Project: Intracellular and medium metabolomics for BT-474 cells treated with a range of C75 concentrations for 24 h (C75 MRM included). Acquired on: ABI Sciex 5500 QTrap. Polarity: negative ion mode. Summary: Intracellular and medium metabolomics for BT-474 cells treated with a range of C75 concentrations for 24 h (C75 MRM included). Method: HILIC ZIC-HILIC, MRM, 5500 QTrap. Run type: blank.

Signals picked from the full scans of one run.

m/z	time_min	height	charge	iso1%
227.202	1.33	9.2e3	-	-
255.230	1.36	4.8e4	-	-
269.249	1.36	8.3e3	-	-
253.217	1.39	1.1e4	-	-
78.960	1.67	1.2e2	-	-
93.035	2.77	6.5e2	-	-
73.030	2.83	5.4e5	-	-
88.052	2.85	7.3e4	-	-
87.009	2.87	2.3e3	-	-
59.014	2.88	9.2e5	-	-
78.960	3.13	8.3e1	-	-
44.998	3.56	1.2e6	-	-
78.960	3.76	1.6e2	-	-
147.045	3.80	9.5e2	-	-
147.045	3.94	9.5e2	-	-
87.009	4.27	1.7e2	-	-
78.960	4.40	3.5e2	-	-
78.960	4.53	3.5e2	-	-
78.960	4.78	1.8e2	-	-
78.960	4.84	1.8e2	-	-
88.040	4.88	1.0e4	-	-
78.960	4.99	2.4e2	-	-
408.011	5.00	7.9e1	-	-
87.009	5.12	1.6e3	-	-
79.957	5.70	1.0e3	-	-
78.960	5.71	2.0e2	-	-
87.009	5.93	2.0e3	-	-
128.035	5.93	8.6e2	-	-
102.056	6.05	1.0e4	-	-
78.960	6.14	1.6e2	-	-
78.960	6.16	6.0e2	-	-
88.040	6.20	7.0e3	-	-
88.040	6.26	8.2e3	-	-
88.040	6.31	8.4e3	-	-
88.040	6.34	7.4e3	-	-
120.012	6.41	2.8e4	-	-
79.957	6.42	1.6e3	-	-
78.960	6.42	6.0e2	-	-
99.009	6.44	6.3e3	-	-
88.040	6.49	7.4e3	-	-
